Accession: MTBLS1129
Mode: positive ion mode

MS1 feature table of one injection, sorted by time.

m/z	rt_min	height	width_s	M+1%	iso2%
568.911	2.69	4.2e3	2	-	-
463.999	2.69	3.8e3	2	-	-
628.837	2.69	3.6e3	2	-	-
417.450	2.69	1.8e4	2	46	-
556.265	2.69	1.8e4	2	83	-
417.702	2.69	1.6e4	2	28	-
272.186	2.69	1.1e4	2	-	-
537.610	2.69	9.3e3	2	72	-
215.125	2.69	7.5e3	4	-	-
409.215	2.69	6.3e3	3	70	-
833.888	2.69	5.6e3	2	106	-
465.255	2.69	5.5e3	2	50	-
377.145	2.69	5.2e3	2	-	-
231.904	2.69	4.4e3	4	-	-
387.158	2.69	4.1e3	2	-	-
578.309	2.69	3.8e3	3	-	-
674.709	2.69	3.7e3	2	85	-
577.345	2.69	3.6e3	2	-	-
616.308	2.69	3.6e3	3	57	-
575.303	2.70	7.7e3	3	92	-
672.351	2.70	7.5e3	3	72	-
557.281	2.70	7.2e3	3	-	-
557.086	2.70	6.8e3	2	-	-
464.406	2.70	6.2e3	3	-	-
464.242	2.70	5.1e3	3	98	-
552.265	2.70	5.1e3	5	-	-
696.104	2.70	4.1e3	2	-	-
330.697	2.70	3.8e3	3	-	-
509.299	2.70	3.5e3	2	-	-
446.232	2.70	1.1e4	3	35	-
147.091	2.70	9.9e3	4	-	-
328.222	2.70	7.8e3	2	-	-
777.629	2.70	6.4e3	2	150	-
695.857	2.70	3.7e3	4	113	-
758.971	2.71	1.4e4	2	-	-
759.171	2.71	1.2e4	2	-	-
758.777	2.71	1.1e4	3	-	-
777.877	2.71	1.0e4	3	53	-
360.743	2.71	8.8e3	3	38	-
759.374	2.71	8.1e3	2	-	-
632.323	2.71	7.1e3	3	49	-
373.842	2.71	6.8e3	2	51	-
558.948	2.71	6.3e3	2	74	-
758.573	2.71	6.1e3	3	-	-
413.239	2.71	5.4e3	3	-	-
948.962	2.71	5.1e3	3	-	-
419.464	2.71	4.9e3	2	-	-
413.485	2.71	4.8e3	2	-	-
947.962	2.71	4.5e3	2	-	-
649.857	2.71	4.1e3	3	77	-
560.759	2.71	3.6e3	2	71	-
758.767	2.71	1.1e4	2	-	-
777.885	2.71	9.0e3	2	61	-
948.458	2.71	8.9e3	3	-	-
948.210	2.71	7.2e3	3	91	-
437.866	2.71	6.2e3	3	82	-
506.623	2.71	5.7e3	3	88	-
433.907	2.71	4.6e3	3	-	-
493.288	2.71	4.4e3	3	-	-
550.645	2.71	4.3e3	2	-	-
419.713	2.71	4.0e3	3	-	-
325.190	2.72	3.8e3	2	-	-
698.376	2.72	1.0e4	2	79	-
465.922	2.72	9.6e3	2	68	-
430.263	2.72	7.6e3	3	32	-
583.700	2.72	6.4e3	3	-	-
402.744	2.72	5.7e3	2	-	-
486.419	2.72	5.5e3	2	111	-
583.499	2.72	4.7e3	3	-	-
478.571	2.72	4.5e3	2	91	-
364.184	2.72	3.9e3	3	-	-
546.784	2.72	3.6e3	3	-	-
486.583	2.73	8.0e3	2	48	-
526.518	2.73	7.2e3	1	74	-
535.282	2.73	7.0e3	2	73	-
583.900	2.73	5.9e3	2	-	-
357.190	2.73	5.0e3	3	-	-
457.785	2.73	4.9e3	2	-	-
398.853	2.73	4.9e3	2	69	-
584.101	2.73	4.5e3	3	-	-
632.828	2.73	3.8e3	2	92	-
218.151	2.73	3.7e3	16	-	-
573.308	2.73	1.2e4	3	63	-
427.226	2.73	1.0e4	3	61	-
737.389	2.73	9.8e3	3	72	-
619.298	2.73	9.7e3	3	82	-
526.770	2.73	7.9e3	2	-	-
320.722	2.73	7.8e3	2	33	-
403.209	2.73	6.8e3	2	-	-
549.280	2.73	6.4e3	3	62	-
723.862	2.73	5.5e3	2	-	-
527.305	2.73	5.0e3	3	48	-
640.438	2.73	4.8e3	2	39	-
597.780	2.73	4.1e3	2	-	-
546.264	2.73	4.0e3	2	-	-
701.691	2.73	4.0e3	2	106	-
470.331	2.73	3.6e3	2	-	-
491.931	2.74	1.7e4	3	73	-
640.330	2.74	1.1e4	3	65	-
663.310	2.74	1.0e4	2	72	-
909.463	2.74	6.7e3	2	79	-
506.268	2.74	5.7e3	3	42	-
504.586	2.74	4.4e3	3	75	-
450.281	2.74	4.4e3	2	50	-
395.880	2.74	4.3e3	2	79	-
619.797	2.74	4.0e3	3	-	-
345.186	2.74	3.8e3	2	-	-
394.875	2.74	2.3e4	2	64	-
591.807	2.74	1.4e4	2	64	-
530.308	2.74	8.7e3	3	70	-
353.873	2.74	7.6e3	2	56	-
622.798	2.74	4.8e3	3	73	-
407.523	2.74	4.3e3	2	-	-
478.487	2.74	3.7e3	2	-	-
874.412	2.75	2.5e4	2	44	-
456.684	2.75	2.5e4	2	40	-
413.883	2.75	1.6e4	3	69	-
437.234	2.75	1.3e4	2	28	-
620.315	2.75	1.1e4	2	60	-
618.557	2.75	8.7e3	3	-	-
447.564	2.75	7.9e3	2	64	-
618.311	2.75	6.8e3	3	99	-
437.713	2.75	6.5e3	2	-	-
304.791	2.75	5.3e3	2	-	-
475.658	2.75	4.7e3	2	-	-
400.584	2.75	4.3e3	3	-	-
538.534	2.75	4.0e3	3	87	-
449.204	2.75	3.9e3	3	-	-
432.282	2.75	1.8e4	2	-	-
415.253	2.75	7.7e3	2	-	-
538.783	2.75	6.6e3	3	-	-
448.697	2.75	5.5e3	2	-	-
484.922	2.75	5.2e3	3	57	-
431.248	2.75	4.9e3	3	-	-
671.345	2.75	3.7e3	2	-	-
478.238	2.75	3.7e3	3	-	-
484.252	2.75	3.6e3	2	87	-
320.536	2.75	3.6e3	2	-	-
300.200	2.76	8.7e3	3	-	-
548.289	2.76	7.1e3	3	-	-
378.166	2.76	6.9e3	3	-	-
415.248	2.76	6.5e3	3	-	-
351.702	2.76	6.5e3	3	41	-
576.802	2.76	5.8e3	2	70	-
441.265	2.76	3.6e3	2	-	-
343.540	2.76	2.0e4	3	63	-
514.804	2.76	1.3e4	3	63	-
384.873	2.76	8.1e3	2	56	-
365.863	2.76	6.9e3	2	62	-
263.138	2.76	6.1e3	3	-	-
596.647	2.76	5.7e3	4	86	-
666.564	2.76	4.1e3	3	-	-
744.335	2.76	3.6e3	2	-	-
525.662	2.77	2.5e4	3	14	-
657.079	2.77	2.3e4	3	46	-
526.270	2.77	1.7e4	2	-	-
656.826	2.77	1.6e4	3	127	-
343.130	2.77	1.4e4	3	-	-
536.800	2.77	9.3e3	3	-	-
381.455	2.77	7.1e3	2	-	-
875.769	2.77	6.5e3	3	86	-
558.950	2.77	4.8e3	2	113	-
579.839	2.77	4.6e3	2	89	-
401.242	2.77	3.9e3	5	-	-
666.322	2.77	3.7e3	2	94	-
456.486	2.78	1.4e4	2	-	-
507.935	2.78	1.2e4	3	80	-
793.441	2.78	9.9e3	3	-	-
381.207	2.78	9.0e3	3	33	-
257.979	2.78	7.2e3	32	-	-
526.470	2.78	6.7e3	2	-	-
583.311	2.78	6.3e3	2	90	-
607.976	2.78	5.1e3	2	119	-
580.086	2.78	4.9e3	2	-	-
761.400	2.78	4.7e3	3	81	-
356.683	2.78	4.6e3	2	-	-
419.466	2.78	4.0e3	2	-	-
456.236	2.78	1.5e4	3	43	-
416.200	2.78	7.8e3	2	35	-
502.263	2.78	5.8e3	2	76	-
544.624	2.78	5.6e3	2	77	-
817.396	2.78	4.1e3	2	46	-
492.451	2.78	3.6e3	2	-	-
492.649	2.78	3.6e3	2	-	-
428.177	2.78	3.5e3	3	-	-
248.223	2.79	8.9e3	2	-	-
495.765	2.79	8.9e3	3	44	-
674.868	2.79	5.9e3	2	96	-
632.786	2.79	4.7e3	2	-	-
817.381	2.79	3.6e3	3	-	-
420.763	2.79	1.5e4	3	45	-
455.576	2.79	8.8e3	3	93	-
437.254	2.79	7.8e3	3	32	-
682.857	2.79	5.9e3	2	90	-
359.229	2.79	5.4e3	3	-	-
693.847	2.79	4.1e3	3	-	-
701.835	2.79	3.7e3	3	-	-
481.497	2.80	5.5e3	2	66	-
683.355	2.80	5.4e3	3	-	-
487.267	2.80	5.4e3	1	63	-
